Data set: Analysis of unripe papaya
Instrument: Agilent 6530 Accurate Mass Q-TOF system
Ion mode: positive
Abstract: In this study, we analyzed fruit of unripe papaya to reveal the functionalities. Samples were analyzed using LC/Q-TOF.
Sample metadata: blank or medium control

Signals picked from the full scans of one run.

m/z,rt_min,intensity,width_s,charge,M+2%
189.968,12.04,1.7e3,8,-,-
129.969,12.04,1.2e3,14,-,-
112.959,12.06,2.0e3,9,-,-
217.956,12.06,1.3e3,9,-,-
204.980,12.07,1.6e3,2,-,-
233.986,12.09,1.2e3,4,-,-
121.138,12.09,1.8e3,22,-,-
98.972,12.10,1.4e3,3,-,-
186.962,12.10,1.7e3,6,-,-
156.971,12.11,1.4e3,11,-,-
139.965,12.11,2.1e3,24,-,-
116.980,12.13,1.3e3,3,-,-
193.046,12.14,1.3e3,9,-,-
159.968,12.15,1.2e3,3,-,-
172.974,12.15,1.5e3,3,-,-
112.955,12.15,1.4e3,2,-,-
131.930,12.16,1.9e3,46,-,-
959.964,12.16,2.4e3,22,-,-
77.502,12.16,1.8e3,9,-,-
217.956,12.17,1.3e3,7,-,-
126.966,12.17,1.3e3,15,-,-
191.006,12.17,1.3e3,9,-,-
157.966,12.18,2.5e3,52,-,-
114.982,12.18,2.2e3,62,-,-
222.953,12.18,1.2e3,19,-,-
204.983,12.19,1.9e3,6,-,-
186.963,12.19,1.6e3,4,-,-
237.980,12.19,1.2e3,1,-,-
233.985,12.20,1.3e3,2,-,-
112.958,12.20,1.9e3,2,-,-
159.969,12.20,1.3e3,7,-,-
189.969,12.21,1.6e3,6,-,-
159.971,12.21,1.3e3,5,-,-
694.137,12.22,1.3e3,6,-,-
172.974,12.23,1.8e3,5,-,-
142.962,12.24,2.1e3,18,-,-
204.985,12.25,1.7e3,2,-,-
176.029,12.25,1.6e3,1,-,-
233.983,12.27,1.4e3,3,-,-
142.053,12.27,1.3e3,5,-,-
279.002,12.27,1.3e3,5,-,-
116.053,12.28,2.3e3,26,-,-
142.965,12.28,1.9e3,5,-,-
150.044,12.28,1.5e3,7,-,-
100.934,12.29,1.6e3,7,-,-
959.965,12.29,2.0e3,22,-,-
139.966,12.29,2.0e3,11,-,-
143.032,12.30,1.3e3,8,-,-
130.926,12.30,1.9e3,83,-,-
237.979,12.30,1.5e3,8,-,-
99.968,12.30,1.4e3,44,-,-
124.963,12.31,1.3e3,13,-,-
117.937,12.32,1.4e3,2,-,-
209.021,12.32,1.2e3,2,-,-
186.960,12.33,1.9e3,5,-,-
233.987,12.33,1.3e3,3,-,-
143.960,12.34,1.7e3,49,-,-
109.945,12.36,1.5e3,7,-,-
176.030,12.36,1.5e3,1,-,-
694.139,12.37,1.3e3,7,-,-
159.969,12.37,1.4e3,13,-,-
204.983,12.38,1.9e3,27,-,-
98.969,12.38,1.5e3,3,-,-
237.979,12.40,1.7e3,9,-,-
186.965,12.40,1.5e3,4,-,-
154.967,12.41,1.5e3,5,-,-
112.958,12.41,1.8e3,13,-,-
130.926,12.42,1.9e3,52,-,-
124.962,12.42,1.3e3,15,-,-
189.966,12.43,1.8e3,7,-,-
176.027,12.43,1.6e3,4,-,-
191.006,12.43,1.3e3,5,-,-
100.933,12.43,1.2e3,2,-,-
189.970,12.45,1.3e3,2,-,-
156.971,12.45,1.4e3,32,-,-
234.973,12.45,1.3e3,4,-,-
59.050,12.45,1.2e3,2,-,-
98.970,12.46,1.4e3,4,-,-
126.967,12.46,1.4e3,22,-,-
233.985,12.46,1.2e3,2,-,-
139.968,12.48,1.8e3,2,-,-
100.932,12.48,1.5e3,4,-,-
172.971,12.49,1.9e3,13,-,-
222.953,12.50,1.3e3,16,-,-
112.959,12.50,1.5e3,5,-,-
189.966,12.50,1.4e3,2,-,-
126.964,12.51,1.4e3,3,-,-
99.928,12.51,1.4e3,7,-,-
130.923,12.51,1.7e3,2,-,-
154.967,12.52,1.3e3,3,-,-
129.969,12.54,1.3e3,5,-,-
222.954,12.54,1.4e3,5,-,-
131.930,12.56,1.8e3,8,-,-
99.927,12.56,1.5e3,6,-,-
142.963,12.57,2.1e3,14,-,-
159.967,12.57,1.3e3,3,-,-
186.962,12.58,1.5e3,2,-,-
217.956,12.58,1.3e3,22,-,-
176.026,12.59,1.6e3,5,-,-
111.984,12.59,1.9e3,37,-,-
112.958,12.60,1.7e3,4,-,-
100.932,12.61,1.6e3,6,-,-
103.957,12.62,1.3e3,9,-,-
109.944,12.63,1.5e3,20,-,-
159.974,12.64,1.3e3,2,-,-
116.053,12.66,2.3e3,8,-,-
237.978,12.66,1.5e3,25,-,-
112.956,12.66,1.5e3,4,-,-
150.044,12.66,1.3e3,3,-,-
114.982,12.66,1.7e3,17,-,-
959.964,12.67,2.4e3,22,-,-
172.972,12.67,1.7e3,6,-,-
186.962,12.67,1.5e3,6,-,-
189.965,12.67,1.4e3,1,-,-
204.986,12.68,1.9e3,4,-,-
87.925,12.68,2.1e3,4,-,-
191.954,12.69,2.5e3,22,-,-
142.962,12.70,2.2e3,13,-,-
176.026,12.70,1.7e3,3,-,-
222.952,12.70,1.3e3,7,-,-
189.970,12.71,1.6e3,4,-,-
77.502,12.71,1.3e3,9,-,-
124.963,12.71,1.2e3,5,-,-
99.926,12.73,1.4e3,3,-,-
233.986,12.74,1.3e3,12,-,-
150.046,12.74,1.2e3,12,-,-
137.964,12.75,1.2e3,42,-,-
176.028,12.75,1.7e3,55,-,-
186.960,12.76,1.6e3,2,-,-
217.955,12.76,1.3e3,20,-,-
154.968,12.79,1.4e3,8,-,-
131.927,12.79,1.5e3,1,-,-
109.944,12.80,1.3e3,4,-,-
186.968,12.80,1.3e3,3,-,-
172.974,12.80,1.5e3,5,-,-
126.967,12.80,1.3e3,9,-,-
100.932,12.80,1.2e3,6,-,-
112.956,12.81,1.7e3,4,-,-
204.984,12.82,1.8e3,11,-,-
114.983,12.82,1.7e3,3,-,-
139.965,12.83,2.1e3,21,-,-
189.968,12.85,1.7e3,6,-,-
209.023,12.86,1.3e3,7,-,-
139.967,12.88,1.4e3,5,-,-
154.967,12.88,1.4e3,5,-,-
87.927,12.88,1.3e3,2,-,-
100.933,12.94,1.3e3,3,-,-
156.971,12.95,1.2e3,10,-,-
233.983,12.95,1.2e3,5,-,-
154.967,12.96,1.6e3,5,-,-
112.957,12.97,1.8e3,4,-,-
139.966,12.99,1.8e3,7,-,-
204.982,13.00,1.5e3,4,-,-
159.970,13.00,1.3e3,31,-,-
186.962,13.00,1.7e3,11,-,-
98.970,13.00,1.6e3,3,-,-
131.930,13.03,2.0e3,26,-,-
131.929,13.03,2.0e3,5,-,-
112.958,13.03,1.5e3,11,-,-
116.053,13.04,1.9e3,11,-,-
142.960,13.04,1.8e3,1,-,-
237.977,13.04,1.6e3,4,-,-
150.046,13.04,1.4e3,6,-,-
222.953,13.04,1.3e3,2,-,-
154.965,13.05,1.8e3,2,-,-
199.999,13.05,2.0e3,25,-,-
172.972,13.05,1.8e3,14,-,-
100.932,13.05,1.3e3,3,-,-
114.982,13.06,1.8e3,17,-,-
143.958,13.06,1.4e3,4,-,-
142.961,13.07,2.2e3,6,-,-
233.984,13.09,1.6e3,5,-,-
98.973,13.10,1.4e3,4,-,-
99.967,13.10,1.3e3,30,-,-
109.945,13.12,1.3e3,9,-,-
186.965,13.12,1.3e3,4,-,-
124.962,13.14,1.3e3,11,-,-
156.969,13.15,1.2e3,7,-,-
126.966,13.15,1.3e3,7,-,-
186.962,13.16,1.5e3,4,-,-
99.927,13.17,1.5e3,10,-,-
154.967,13.17,1.4e3,8,-,-
121.138,13.17,2.0e3,22,-,-
172.970,13.19,1.2e3,1,-,-
159.969,13.22,1.2e3,6,-,-
142.961,13.22,1.6e3,3,-,-
77.502,13.23,1.6e3,3,-,-
143.960,13.23,1.4e3,28,-,-
199.999,13.25,2.1e3,12,-,-
172.973,13.26,1.8e3,6,-,-
139.967,13.28,1.6e3,4,-,-
186.962,13.29,1.5e3,5,-,-
116.052,13.29,1.3e3,3,-,-
154.966,13.31,1.3e3,7,-,-
186.959,13.33,1.6e3,5,-,-
204.981,13.34,1.5e3,3,-,-
99.926,13.34,2.0e3,3,-,-
100.934,13.34,1.4e3,5,-,-
98.968,13.35,1.3e3,4,-,-
159.967,13.35,1.4e3,3,-,-
189.969,13.36,1.3e3,3,-,-
159.969,13.37,1.3e3,2,-,-
191.953,13.38,2.1e3,11,-,-
959.964,13.40,1.9e3,22,-,-
143.033,13.40,1.2e3,4,-,-
172.973,13.41,1.9e3,5,-,-
109.944,13.41,1.5e3,9,-,-
204.981,13.42,1.4e3,3,-,-
186.962,13.42,1.7e3,5,-,-
116.979,13.42,1.2e3,6,-,-
142.962,13.43,2.1e3,26,-,-
139.966,13.44,1.7e3,14,-,-
126.967,13.44,1.2e3,8,-,-
159.967,13.44,1.3e3,6,-,-
191.956,13.45,1.7e3,5,-,-
124.962,13.46,1.4e3,32,-,-
694.139,13.47,1.2e3,21,-,-
114.982,13.47,1.7e3,36,-,-
154.967,13.47,1.6e3,7,-,-
131.930,13.47,1.9e3,16,-,-
112.957,13.48,1.7e3,6,-,-
112.961,13.51,1.2e3,2,-,-
186.960,13.56,1.7e3,9,-,-
172.974,13.57,1.7e3,8,-,-
116.978,13.58,1.4e3,6,-,-
154.967,13.58,1.4e3,8,-,-
103.955,13.58,1.4e3,23,-,-
130.965,13.59,2.2e3,2,-,-
112.957,13.60,1.7e3,11,-,-
159.968,13.64,1.3e3,6,-,-
172.972,13.66,1.5e3,2,-,-
99.925,13.66,1.4e3,2,-,-
186.961,13.68,1.7e3,4,-,-
142.963,13.68,1.6e3,4,-,-
154.967,13.68,1.4e3,25,-,-
130.966,13.70,2.4e3,16,-,-
249.994,13.72,1.9e3,6,-,-
112.959,13.73,1.4e3,5,-,-
124.962,13.74,1.4e3,5,-,-
186.963,13.75,1.2e3,2,-,-
176.026,13.75,1.3e3,12,-,-
959.964,13.76,2.0e3,22,-,-
116.978,13.77,1.3e3,8,-,-
249.993,13.79,1.6e3,2,-,-
133.068,13.80,1.3e3,17,-,-
199.999,13.81,1.9e3,36,-,-
249.995,13.81,1.8e3,11,-,-
143.958,13.81,1.4e3,6,-,-
99.929,13.82,1.3e3,4,-,-
142.963,13.82,1.8e3,8,-,-
116.978,13.82,1.4e3,17,-,-
103.956,13.82,1.2e3,22,-,-
112.961,13.85,1.5e3,6,-,-
100.935,13.85,1.3e3,4,-,-
191.955,13.85,1.3e3,9,-,-
156.971,13.86,1.3e3,17,-,-
186.961,13.87,2.0e3,10,-,-
112.956,13.88,1.3e3,3,-,-
99.927,13.88,1.6e3,20,-,-
109.944,13.90,1.6e3,19,-,-
176.027,13.90,1.3e3,6,-,-
124.963,13.91,1.3e3,25,-,-
143.961,13.91,1.2e3,6,-,-
112.959,13.92,1.4e3,2,-,-
131.930,13.94,1.8e3,28,-,-
77.502,13.95,1.3e3,39,-,-
172.975,13.97,1.7e3,20,-,-
112.958,13.98,1.6e3,27,-,-
133.067,13.99,1.2e3,12,-,-
186.959,14.00,1.7e3,4,-,-
249.995,14.00,1.6e3,17,-,-
186.960,14.05,1.4e3,3,-,-
139.969,14.05,1.2e3,6,-,-
172.974,14.07,1.5e3,6,-,-
126.966,14.07,1.4e3,11,-,-
199.999,14.07,1.6e3,34,-,-
159.968,14.07,1.2e3,22,-,-
142.961,14.08,1.4e3,2,-,-
130.967,14.10,2.5e3,33,-,-
103.956,14.10,1.2e3,4,-,-
99.927,14.11,1.6e3,3,-,-
186.961,14.14,2.1e3,4,-,-
114.982,14.15,1.8e3,15,-,-
131.930,14.15,1.4e3,8,-,-
176.931,14.16,1.5e3,2,-,-
116.976,14.16,1.4e3,2,-,-
59.050,14.19,2.3e3,3,-,-
142.964,14.19,1.9e3,8,-,-
186.958,14.19,1.8e3,2,-,-
109.944,14.19,1.5e3,17,-,-
182.979,14.21,2.3e3,8,-,-
98.963,14.22,1.3e3,2,-,-
99.927,14.22,1.3e3,7,-,-
186.957,14.23,1.9e3,3,-,-
121.138,14.23,1.7e3,7,-,-
102.012,14.25,1.3e3,3,-,-
175.017,14.26,1.5e3,36,-,-
98.967,14.26,1.3e3,2,-,-
159.967,14.27,1.3e3,6,-,-
172.975,14.28,1.9e3,31,-,-
126.968,14.28,1.3e3,6,-,-
142.963,14.30,1.4e3,9,-,-
159.968,14.31,1.3e3,3,-,-
139.969,14.32,1.3e3,7,-,-
186.959,14.34,1.7e3,4,-,-
131.932,14.35,1.3e3,2,-,-
114.091,14.35,2.5e3,9,-,-
77.502,14.35,1.4e3,42,-,-
156.969,14.39,1.4e3,8,-,-
154.969,14.39,1.4e3,3,-,-
99.926,14.40,1.6e3,45,-,-
232.980,14.42,1.8e3,14,-,-
112.960,14.42,1.5e3,6,-,-
131.930,14.42,1.4e3,11,-,-
135.101,14.42,1.2e3,3,-,-
186.958,14.44,1.5e3,4,-,-
154.967,14.44,1.3e3,11,-,-
114.981,14.45,1.4e3,26,-,-
100.937,14.47,1.3e3,3,-,-
124.963,14.47,1.3e3,12,-,-
159.968,14.49,1.5e3,8,-,-
103.956,14.52,1.3e3,32,-,-
112.958,14.52,1.7e3,18,-,-
87.925,14.53,2.2e3,19,-,-
126.966,14.55,1.4e3,9,-,-
109.945,14.57,1.5e3,23,-,-
175.016,14.58,1.5e3,8,-,-
99.968,14.58,1.2e3,8,-,-
131.930,14.58,1.8e3,8,-,-
117.935,14.59,2.0e3,104,-,-
142.963,14.60,1.7e3,19,-,-
200.000,14.60,1.5e3,21,-,-
116.976,14.61,1.6e3,4,-,-
98.966,14.63,1.3e3,3,-,-
232.980,14.63,1.6e3,13,-,-
131.932,14.64,1.6e3,1,-,-
182.981,14.64,2.4e3,5,-,-
186.961,14.64,1.9e3,15,-,-
175.017,14.65,1.4e3,4,-,-
124.963,14.65,1.3e3,6,-,-
186.957,14.66,1.6e3,1,-,-
159.969,14.66,1.2e3,5,-,-
131.931,14.68,1.2e3,7,-,-
116.975,14.69,1.4e3,2,-,-
126.965,14.72,1.2e3,2,-,-
157.966,14.73,2.4e3,26,-,-
186.960,14.76,1.6e3,11,-,-
182.978,14.78,2.0e3,6,-,-
154.966,14.79,1.2e3,11,-,-
124.962,14.81,1.4e3,11,-,-
232.981,14.81,1.3e3,2,-,-
232.978,14.81,1.5e3,8,-,-
959.964,14.83,1.8e3,22,-,-
126.966,14.83,1.2e3,13,-,-
182.981,14.84,2.2e3,11,-,-
182.977,14.86,2.0e3,1,-,-
112.956,14.88,1.6e3,5,-,-
186.960,14.91,1.7e3,2,-,-
154.967,14.95,1.4e3,17,-,-
199.999,14.95,1.3e3,15,-,-
142.964,14.96,1.6e3,18,-,-
98.012,14.96,1.2e3,5,-,-
959.964,14.98,1.4e3,22,-,-
112.959,14.98,1.2e3,3,-,-
172.975,14.98,2.1e3,20,-,-
175.017,14.99,1.4e3,21,-,-
139.966,14.99,1.2e3,6,-,-
182.977,15.01,1.7e3,2,-,-
186.957,15.02,1.7e3,2,-,-
112.957,15.02,1.3e3,3,-,-
157.966,15.04,2.2e3,39,-,-
116.975,15.04,1.5e3,2,-,-
142.962,15.05,1.2e3,2,-,-
124.962,15.08,1.3e3,15,-,-
139.965,15.08,1.3e3,2,-,-
137.966,15.09,1.2e3,4,-,-
99.927,15.10,1.6e3,13,-,-
156.969,15.12,1.2e3,8,-,-
98.962,15.13,1.2e3,3,-,-
130.966,15.13,2.4e3,54,-,-
186.957,15.14,1.8e3,6,-,-
126.966,15.14,1.3e3,11,-,-
114.981,15.15,1.4e3,4,-,-
182.980,15.16,2.2e3,15,-,-
175.017,15.17,1.3e3,9,-,-
112.958,15.17,1.4e3,10,-,-
142.962,15.18,1.6e3,12,-,-
135.101,15.18,2.0e3,17,-,-
199.999,15.20,1.4e3,6,-,-
300.199,15.22,1.4e3,2,-,-
172.974,15.23,2.0e3,16,-,-
300.204,15.23,1.3e3,3,-,-
408.308,15.25,1.2e3,6,-,-
172.971,15.26,1.8e3,3,-,-
154.966,15.28,1.4e3,13,-,-
200.000,15.29,1.2e3,7,-,-
137.964,15.30,1.2e3,13,-,-
124.962,15.32,1.4e3,6,-,-
186.956,15.33,1.5e3,3,-,-
114.980,15.33,1.2e3,6,-,-
